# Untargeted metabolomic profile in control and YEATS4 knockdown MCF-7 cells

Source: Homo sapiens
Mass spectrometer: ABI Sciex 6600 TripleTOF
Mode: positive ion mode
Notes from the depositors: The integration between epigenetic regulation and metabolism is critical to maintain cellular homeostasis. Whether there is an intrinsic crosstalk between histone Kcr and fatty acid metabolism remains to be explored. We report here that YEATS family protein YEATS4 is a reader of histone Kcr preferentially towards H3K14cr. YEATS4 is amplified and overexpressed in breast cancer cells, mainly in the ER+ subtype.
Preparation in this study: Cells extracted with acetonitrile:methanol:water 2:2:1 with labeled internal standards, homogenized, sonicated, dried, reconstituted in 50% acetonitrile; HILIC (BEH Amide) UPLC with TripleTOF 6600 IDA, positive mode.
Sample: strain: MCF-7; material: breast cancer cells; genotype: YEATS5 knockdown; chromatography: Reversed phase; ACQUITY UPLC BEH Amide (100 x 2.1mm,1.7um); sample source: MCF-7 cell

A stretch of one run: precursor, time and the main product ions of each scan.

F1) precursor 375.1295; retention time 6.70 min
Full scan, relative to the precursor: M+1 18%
top, >50%: 110.036. high, 20-50%: 128.051. mid, 5-20%: 70.066 206.063 225.072 243.083. low, <5%: 82.041 84.083 89.043 114.068 129.112 133.053 152.050 197.076.

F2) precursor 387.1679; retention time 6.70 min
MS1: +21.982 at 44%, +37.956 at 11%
top, >50%: 184.079. mid, 5-20%: 86.098 125.003.

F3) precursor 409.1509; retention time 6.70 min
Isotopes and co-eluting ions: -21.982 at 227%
top, >50%: 226.075. high, 20-50%: 146.984 184.078 368.040 409.150. mid, 5-20%: 81.033 86.096 89.120 94.038 119.038 129.100 162.060 236.001 350.077.

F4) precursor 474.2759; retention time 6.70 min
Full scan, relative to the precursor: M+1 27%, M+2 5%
top, >50%: 129.106. high, 20-50%: 184.079 230.157 265.113 323.178 344.079 345.080. mid, 5-20%: 84.087 185.086 189.165 244.173 246.039 264.107 341.191.

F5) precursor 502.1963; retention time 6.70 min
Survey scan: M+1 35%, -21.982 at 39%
top, >50%: 502.198. high, 20-50%: 129.109 230.157 323.176 344.087 345.083 474.312. mid, 5-20%: 184.072 213.094 245.063 264.109 265.120 341.199 382.166.

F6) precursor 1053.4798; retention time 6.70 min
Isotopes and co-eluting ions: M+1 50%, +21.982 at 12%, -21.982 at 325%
top, >50%: 1053.485. mid, 5-20%: 762.383. low, <5%: 205.075 218.945 284.986 293.911 374.757 375.988 389.984 402.809 457.720 462.066 1036.639 1050.180.

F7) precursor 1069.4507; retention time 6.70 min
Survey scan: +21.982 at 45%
top, >50%: 1053.480 1069.455. mid, 5-20%: 762.367 778.360. low, <5%: 96.871 117.949 219.909 227.056 239.111 281.726 291.795 308.091 312.995 358.260.

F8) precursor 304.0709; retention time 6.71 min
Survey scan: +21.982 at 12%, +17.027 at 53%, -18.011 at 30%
top, >50%: 70.068. mid, 5-20%: 84.046 85.030 86.066 132.068 165.013 175.022 185.046 211.025.

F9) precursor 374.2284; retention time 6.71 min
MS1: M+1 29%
top, >50%: 46.066 88.090 112.088 129.101 136.064 185.111 215.126 225.106 251.122 282.161 287.142 299.200 329.174 357.200.

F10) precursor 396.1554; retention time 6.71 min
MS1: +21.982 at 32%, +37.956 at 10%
top, >50%: 120.049. mid, 5-20%: 214.080. low, <5%: 92.054.

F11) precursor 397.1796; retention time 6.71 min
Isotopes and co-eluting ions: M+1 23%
top, >50%: 100.078. high, 20-50%: 120.049. mid, 5-20%: 72.045 121.049 136.067 250.105.

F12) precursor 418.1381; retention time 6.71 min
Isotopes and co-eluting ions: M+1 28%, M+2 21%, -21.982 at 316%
top, >50%: 70.069 100.080 197.110 289.089. high, 20-50%: 215.117 236.062 303.016 400.214. mid, 5-20%: 41.908 120.048 121.044 121.865 129.101 151.076.

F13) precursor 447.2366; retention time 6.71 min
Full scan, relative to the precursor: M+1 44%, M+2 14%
top, >50%: 447.234. mid, 5-20%: 46.065 57.071 70.063 71.089 85.097 86.086 88.041 112.034 149.026 231.109 273.127 332.207 360.168.

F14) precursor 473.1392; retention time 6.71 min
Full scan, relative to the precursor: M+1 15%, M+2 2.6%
top, >50%: 344.079. high, 20-50%: 184.078 264.109. mid, 5-20%: 246.037.

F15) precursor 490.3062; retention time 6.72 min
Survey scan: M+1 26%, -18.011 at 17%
top, >50%: 344.079. high, 20-50%: 264.109. mid, 5-20%: 84.084 129.105 184.084 246.033. low, <5%: 81.036 86.100 126.057 158.051 231.053 242.201 248.164 370.074.

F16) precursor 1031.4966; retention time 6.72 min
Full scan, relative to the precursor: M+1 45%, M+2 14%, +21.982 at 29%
top, >50%: 578.325 1031.497. high, 20-50%: 375.237 657.264 740.391. mid, 5-20%: 366.153 489.279. low, <5%: 204.099 286.183 292.112 651.329.

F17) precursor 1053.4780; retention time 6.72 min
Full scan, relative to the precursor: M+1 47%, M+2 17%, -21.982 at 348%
top, >50%: 1053.464. high, 20-50%: 578.329 1031.497. mid, 5-20%: 204.095 366.151 375.242 489.273 657.272 740.411 762.368 942.466. low, <5%: 134.906 267.756 275.977.

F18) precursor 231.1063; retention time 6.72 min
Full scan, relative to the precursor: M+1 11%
top, >50%: 70.067.

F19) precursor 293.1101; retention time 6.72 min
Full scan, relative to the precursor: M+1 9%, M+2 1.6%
top, >50%: 132.069. high, 20-50%: 160.066. mid, 5-20%: 86.062 88.042 114.059. low, <5%: 74.062.

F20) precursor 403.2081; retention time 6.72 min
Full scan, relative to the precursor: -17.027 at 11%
top, >50%: 132.069. high, 20-50%: 160.066. mid, 5-20%: 70.067 74.059 86.065 114.059 403.213. low, <5%: 88.041 102.056 175.127.

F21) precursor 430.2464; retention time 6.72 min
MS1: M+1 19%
top, >50%: 129.105 186.129. mid, 5-20%: 84.084 169.103 279.152 297.173 430.241. low, <5%: 267.158 315.189 370.060.

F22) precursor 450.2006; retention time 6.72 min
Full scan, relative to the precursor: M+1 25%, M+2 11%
top, >50%: 136.067. high, 20-50%: 126.059 129.108 186.131. mid, 5-20%: 84.079 97.034 133.066 138.053 204.097 213.053 230.091 247.107 330.087 430.250.

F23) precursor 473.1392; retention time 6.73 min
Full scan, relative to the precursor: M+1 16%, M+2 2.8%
top, >50%: 344.079. high, 20-50%: 184.080 264.107. mid, 5-20%: 246.037.

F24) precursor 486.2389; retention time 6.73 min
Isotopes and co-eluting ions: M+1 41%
top, >50%: 344.082. high, 20-50%: 264.107. mid, 5-20%: 97.033 136.064 184.080 246.037 371.175 486.234. low, <5%: 86.096 129.106 137.069 227.101 473.257.

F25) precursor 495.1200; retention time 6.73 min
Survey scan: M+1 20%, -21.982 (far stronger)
top, >50%: 306.985 366.067. high, 20-50%: 81.036 136.064 206.063 384.081. mid, 5-20%: 70.069 79.927 86.099 97.033 115.996 137.063 268.020 420.378.

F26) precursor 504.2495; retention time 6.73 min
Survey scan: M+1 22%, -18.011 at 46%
top, >50%: 136.066. high, 20-50%: 97.030 301.167. mid, 5-20%: 133.068 141.103 168.069 169.103 175.009 204.109 250.103 252.992 276.166 284.138 304.148.

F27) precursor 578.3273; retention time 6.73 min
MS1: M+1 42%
top, >50%: 189.129 286.186. high, 20-50%: 126.062 136.064 138.058 186.085 204.095 348.082 375.245 560.289. mid, 5-20%: 70.070 72.082 97.029 110.063.

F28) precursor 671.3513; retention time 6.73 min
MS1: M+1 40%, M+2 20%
top, >50%: 468.262. high, 20-50%: 204.093 205.978 266.160 300.175 503.248 578.298. mid, 5-20%: 40.971 54.069 124.108 126.059 186.091 232.118 242.122.

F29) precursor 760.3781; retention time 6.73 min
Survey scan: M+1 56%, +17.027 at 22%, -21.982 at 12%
top, >50%: 760.383. high, 20-50%: 332.161 429.221. mid, 5-20%: 47.057 86.099 99.965 147.170 217.924 230.086 358.178 376.108 411.216 504.138 505.120.

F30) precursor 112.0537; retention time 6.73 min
top, >50%: 95.026. high, 20-50%: 67.032 83.059 94.044 112.055. mid, 5-20%: 41.061 42.033 43.031 43.948 45.017 52.021 68.030 69.046 70.042.

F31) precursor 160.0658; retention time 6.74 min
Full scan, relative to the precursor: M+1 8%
top, >50%: 100.080. high, 20-50%: 70.068 71.068 86.008 95.030 101.061 114.045. mid, 5-20%: 45.044 55.053 59.052 60.081 61.011 68.059 76.019.

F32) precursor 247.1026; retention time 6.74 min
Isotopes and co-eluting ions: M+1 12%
top, >50%: 136.066. mid, 5-20%: 84.046 148.067. low, <5%: 102.055.

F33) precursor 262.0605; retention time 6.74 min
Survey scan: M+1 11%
top, >50%: 184.973. high, 20-50%: 86.099. mid, 5-20%: 43.020 60.084 71.074 136.062 138.931 142.035 158.956 166.959 202.988 244.055.

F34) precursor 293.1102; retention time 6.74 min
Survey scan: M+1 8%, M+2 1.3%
top, >50%: 132.069. high, 20-50%: 160.066. mid, 5-20%: 74.061 86.061 88.041 114.057.

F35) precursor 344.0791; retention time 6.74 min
top, >50%: 132.069 160.068. high, 20-50%: 81.034 114.056 184.080 264.107. mid, 5-20%: 74.059 86.061 88.042 98.986 166.067. low, <5%: 43.055 70.067 102.058.

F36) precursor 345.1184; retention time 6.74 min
top, >50%: 173.098. high, 20-50%: 70.066 127.089. mid, 5-20%: 44.049 112.080 136.064 155.088 156.071 185.080. low, <5%: 110.060 128.075 184.078 190.081 199.021.

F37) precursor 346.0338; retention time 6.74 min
top, >50%: 173.098 284.026. high, 20-50%: 71.068 98.989 115.127 127.091 136.062 140.998 174.105 196.046 198.027 214.059 256.037 258.046.

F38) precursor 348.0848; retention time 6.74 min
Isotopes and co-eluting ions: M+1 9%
top, >50%: 136.067. mid, 5-20%: 97.031.

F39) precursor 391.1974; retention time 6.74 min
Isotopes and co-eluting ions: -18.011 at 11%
top, >50%: 136.066.

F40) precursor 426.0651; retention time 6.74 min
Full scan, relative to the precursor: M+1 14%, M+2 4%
top, >50%: 136.066. mid, 5-20%: 97.030.

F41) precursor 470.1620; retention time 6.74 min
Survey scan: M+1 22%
top, >50%: 136.066. high, 20-50%: 208.065. mid, 5-20%: 97.030 130.053 179.052 226.071 238.081 256.091 269.070 274.105 291.076 386.111 416.124 434.147.

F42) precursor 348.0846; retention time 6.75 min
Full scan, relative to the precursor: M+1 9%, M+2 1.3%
top, >50%: 136.067. low, <5%: 97.033.

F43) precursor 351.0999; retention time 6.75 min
top, >50%: 136.067.

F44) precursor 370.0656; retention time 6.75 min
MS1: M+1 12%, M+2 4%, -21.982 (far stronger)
top, >50%: 158.047. high, 20-50%: 119.013 120.969 136.062. mid, 5-20%: 137.072 235.011 250.101 272.085.

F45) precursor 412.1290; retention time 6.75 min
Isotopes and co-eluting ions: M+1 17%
top, >50%: 104.110. mid, 5-20%: 184.082 216.096 234.103 258.123 412.123. low, <5%: 130.053 181.028 320.086 394.125.

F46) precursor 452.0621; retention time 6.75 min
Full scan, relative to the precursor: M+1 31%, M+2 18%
top, >50%: 136.067. low, <5%: 144.072 452.062.

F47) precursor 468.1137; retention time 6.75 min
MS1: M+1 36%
top, >50%: 136.064. high, 20-50%: 348.084. mid, 5-20%: 370.066.

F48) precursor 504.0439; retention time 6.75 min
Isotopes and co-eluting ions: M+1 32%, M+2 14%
top, >50%: 136.066. high, 20-50%: 97.031. mid, 5-20%: 126.058 129.106 158.044 169.109 175.021 202.064 204.103 301.165 310.182 332.963 348.074 370.068.

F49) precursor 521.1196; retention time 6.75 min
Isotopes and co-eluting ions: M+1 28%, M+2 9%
top, >50%: 245.068 277.054. high, 20-50%: 243.055 259.045 343.058. mid, 5-20%: 97.033 136.067 140.022 177.042 184.009 202.022 318.073 418.087 446.093.

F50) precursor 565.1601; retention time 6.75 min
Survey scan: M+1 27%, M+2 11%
top, >50%: 436.111 490.125. high, 20-50%: 258.062 361.080 565.159. mid, 5-20%: 177.036 211.027 226.090 231.049 235.028 260.078 286.043 333.079. low, <5%: 290.038.

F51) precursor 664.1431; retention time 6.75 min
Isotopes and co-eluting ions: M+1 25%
top, >50%: 427.014 428.051 524.075. high, 20-50%: 136.066 232.088 542.096. mid, 5-20%: 138.060 200.937 296.963 329.026 330.069 347.042 348.084 383.988.

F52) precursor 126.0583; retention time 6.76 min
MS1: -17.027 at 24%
top, >50%: 41.975 43.019 49.050 53.073 54.988 56.053 58.022 59.016 62.945 65.962 66.080 81.048 82.058 96.050.

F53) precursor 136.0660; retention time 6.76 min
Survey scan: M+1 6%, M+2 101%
top, >50%: 119.038. high, 20-50%: 92.027 136.066. mid, 5-20%: 65.017 67.030 94.042. low, <5%: 109.054.

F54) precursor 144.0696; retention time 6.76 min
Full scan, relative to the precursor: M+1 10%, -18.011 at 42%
top, >50%: 53.041 55.019 119.041 136.071. high, 20-50%: 43.019 44.014 56.049 69.037 70.033 71.049 72.044 80.051 81.037 83.036.

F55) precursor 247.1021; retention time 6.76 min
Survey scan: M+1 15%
top, >50%: 136.067. mid, 5-20%: 84.048 148.067.

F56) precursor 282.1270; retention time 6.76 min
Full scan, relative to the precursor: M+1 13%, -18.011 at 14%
top, >50%: 74.062 120.069. high, 20-50%: 84.048 85.030 102.056 127.040. mid, 5-20%: 56.051 57.035 69.035 73.030 97.030 130.052 138.058 144.067.

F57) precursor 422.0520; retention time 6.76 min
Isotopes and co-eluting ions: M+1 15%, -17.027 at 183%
top, >50%: 97.031.

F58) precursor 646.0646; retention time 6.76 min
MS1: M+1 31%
top, >50%: 442.977. high, 20-50%: 427.009. mid, 5-20%: 460.983 534.031 646.064. low, <5%: 312.923 328.939.

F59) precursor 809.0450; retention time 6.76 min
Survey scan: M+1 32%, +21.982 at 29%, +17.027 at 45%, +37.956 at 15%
top, >50%: 405.027. high, 20-50%: 97.031 484.996. mid, 5-20%: 274.981 292.995 307.044 442.980 501.044.

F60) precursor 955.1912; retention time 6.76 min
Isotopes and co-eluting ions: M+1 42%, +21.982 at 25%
top, >50%: 348.085.

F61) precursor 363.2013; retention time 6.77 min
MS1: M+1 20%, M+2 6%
top, >50%: 84.085 129.110 147.123 234.153. high, 20-50%: 60.048 101.110 102.059 130.092 216.141 268.145. mid, 5-20%: 126.096 128.077 217.134 327.175.

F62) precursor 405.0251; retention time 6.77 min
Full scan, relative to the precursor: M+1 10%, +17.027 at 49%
top, >50%: 97.031.

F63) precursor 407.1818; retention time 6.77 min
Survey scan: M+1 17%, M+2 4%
top, >50%: 126.059 138.060. high, 20-50%: 168.071 204.095. mid, 5-20%: 84.047 144.070 186.084. low, <5%: 96.048.

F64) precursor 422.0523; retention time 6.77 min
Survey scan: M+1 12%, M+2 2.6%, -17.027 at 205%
top, >50%: 97.031.

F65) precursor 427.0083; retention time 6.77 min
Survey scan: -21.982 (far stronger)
top, >50%: 97.031. high, 20-50%: 136.067. mid, 5-20%: 137.069 200.943 227.069 249.058 329.031 347.034. low, <5%: 271.997.

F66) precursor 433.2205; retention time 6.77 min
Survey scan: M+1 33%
top, >50%: 433.223. high, 20-50%: 175.123. mid, 5-20%: 102.058 112.092 158.093 241.091 269.135 287.162 415.222. low, <5%: 70.068 115.092 116.077 130.053 252.105.

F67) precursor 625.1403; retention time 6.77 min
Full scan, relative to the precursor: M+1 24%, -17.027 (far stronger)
top, >50%: 204.095. mid, 5-20%: 97.031 138.060 168.072 186.084 405.025.

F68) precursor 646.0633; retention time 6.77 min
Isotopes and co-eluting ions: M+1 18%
top, >50%: 204.097 442.977. mid, 5-20%: 138.063 168.069 186.082 405.019 646.061.

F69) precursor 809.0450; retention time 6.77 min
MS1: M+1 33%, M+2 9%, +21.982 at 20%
top, >50%: 405.025. high, 20-50%: 97.030 484.993 809.049. mid, 5-20%: 274.979 292.995 307.037 442.974. low, <5%: 501.050.

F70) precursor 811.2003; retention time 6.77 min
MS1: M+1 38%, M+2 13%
top, >50%: 204.097. mid, 5-20%: 168.072 186.084 405.025 407.188. low, <5%: 138.058 407.032.

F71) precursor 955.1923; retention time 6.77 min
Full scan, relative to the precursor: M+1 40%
top, >50%: 348.085.

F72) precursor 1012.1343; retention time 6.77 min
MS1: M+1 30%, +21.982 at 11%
top, >50%: 204.095 809.049. high, 20-50%: 608.117. mid, 5-20%: 348.082 405.027.

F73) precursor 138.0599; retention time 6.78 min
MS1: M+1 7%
top, >50%: 96.047. mid, 5-20%: 41.040 42.035 43.020 67.044 68.052 69.035 78.036 82.068.

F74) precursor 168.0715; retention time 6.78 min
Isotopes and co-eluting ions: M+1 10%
top, >50%: 96.045. mid, 5-20%: 43.019 69.037 81.035 138.056. low, <5%: 98.064.

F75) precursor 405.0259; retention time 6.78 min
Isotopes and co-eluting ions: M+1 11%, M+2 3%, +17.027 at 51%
top, >50%: 97.031. low, <5%: 113.037.

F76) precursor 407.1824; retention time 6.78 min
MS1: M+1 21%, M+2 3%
top, >50%: 126.058 138.060. high, 20-50%: 144.070 168.070 186.081 204.092. mid, 5-20%: 84.046 97.030. low, <5%: 98.063.

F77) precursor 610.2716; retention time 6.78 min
top, >50%: 204.092. high, 20-50%: 138.058 168.070 186.081 205.097 206.097. mid, 5-20%: 126.057 139.062 144.070 187.087 188.090. low, <5%: 169.074.

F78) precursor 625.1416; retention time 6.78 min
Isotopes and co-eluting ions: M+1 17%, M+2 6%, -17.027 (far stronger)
top, >50%: 204.094. mid, 5-20%: 97.030 138.058 168.070 186.083 405.027.

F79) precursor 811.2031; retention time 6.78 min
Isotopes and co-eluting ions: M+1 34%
top, >50%: 204.092. mid, 5-20%: 138.058 168.070 186.083 405.021. low, <5%: 97.031 407.182.

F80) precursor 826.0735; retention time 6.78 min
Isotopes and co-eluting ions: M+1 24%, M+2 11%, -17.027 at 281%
top, >50%: 405.024 809.044. high, 20-50%: 484.992. mid, 5-20%: 97.031 204.096. low, <5%: 307.046 501.047.

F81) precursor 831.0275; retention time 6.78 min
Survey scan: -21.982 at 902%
top, >50%: 427.008. high, 20-50%: 405.016 809.040. mid, 5-20%: 485.008 831.025.

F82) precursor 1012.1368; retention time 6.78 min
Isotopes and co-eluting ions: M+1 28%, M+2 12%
top, >50%: 204.094 809.048. high, 20-50%: 608.119. low, <5%: 186.083 405.027.

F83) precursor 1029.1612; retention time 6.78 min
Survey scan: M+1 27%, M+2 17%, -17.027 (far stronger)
top, >50%: 204.092 809.044. high, 20-50%: 608.109. mid, 5-20%: 405.027 1012.135. low, <5%: 186.087.

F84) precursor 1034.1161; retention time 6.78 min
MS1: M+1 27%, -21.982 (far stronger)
top, >50%: 831.033. high, 20-50%: 427.008 630.096 809.056. mid, 5-20%: 204.098 608.137 1012.152.

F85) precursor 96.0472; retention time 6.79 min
top, >50%: 41.039 78.037 96.050. high, 20-50%: 68.058 69.037. mid, 5-20%: 42.946 44.012 46.038 50.015 51.007 55.081 66.909 67.021 79.035.

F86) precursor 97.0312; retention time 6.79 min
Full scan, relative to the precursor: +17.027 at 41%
top, >50%: 41.040. high, 20-50%: 41.933 42.036 43.040 44.052 46.040 50.011 51.938 53.040 53.973 57.993 68.048 69.056 76.098.

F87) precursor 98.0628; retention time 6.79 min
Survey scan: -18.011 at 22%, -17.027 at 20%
top, >50%: 40.019 53.040. high, 20-50%: 42.034 54.037 56.971. mid, 5-20%: 40.930 43.030 44.024 50.050 59.060 64.970 69.035 70.067 73.874.

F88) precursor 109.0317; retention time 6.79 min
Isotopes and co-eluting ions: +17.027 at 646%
top, >50%: 53.041. high, 20-50%: 42.925 43.928 44.936 49.013 54.035 55.019 55.951 57.081 58.054 66.044 80.051 81.039 83.950.

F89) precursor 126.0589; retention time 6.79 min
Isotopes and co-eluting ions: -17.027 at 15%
top, >50%: 96.045. high, 20-50%: 41.037 53.042 56.048 68.051 84.044. mid, 5-20%: 43.019 55.020 70.087 78.034 80.049 81.035 82.929 83.040.

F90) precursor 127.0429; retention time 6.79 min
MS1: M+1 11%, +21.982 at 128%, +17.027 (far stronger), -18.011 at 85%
top, >50%: 53.040 81.036 109.032. high, 20-50%: 40.054 43.028 43.930 55.033 63.958 78.904 85.078 96.045 97.053 106.105 110.057.

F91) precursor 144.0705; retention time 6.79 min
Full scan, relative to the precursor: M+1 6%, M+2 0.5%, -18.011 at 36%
top, >50%: 69.035. high, 20-50%: 42.035 43.019 53.040 55.020 68.050 70.029 81.035 96.044 99.048. mid, 5-20%: 44.016 56.051 71.050 72.045.
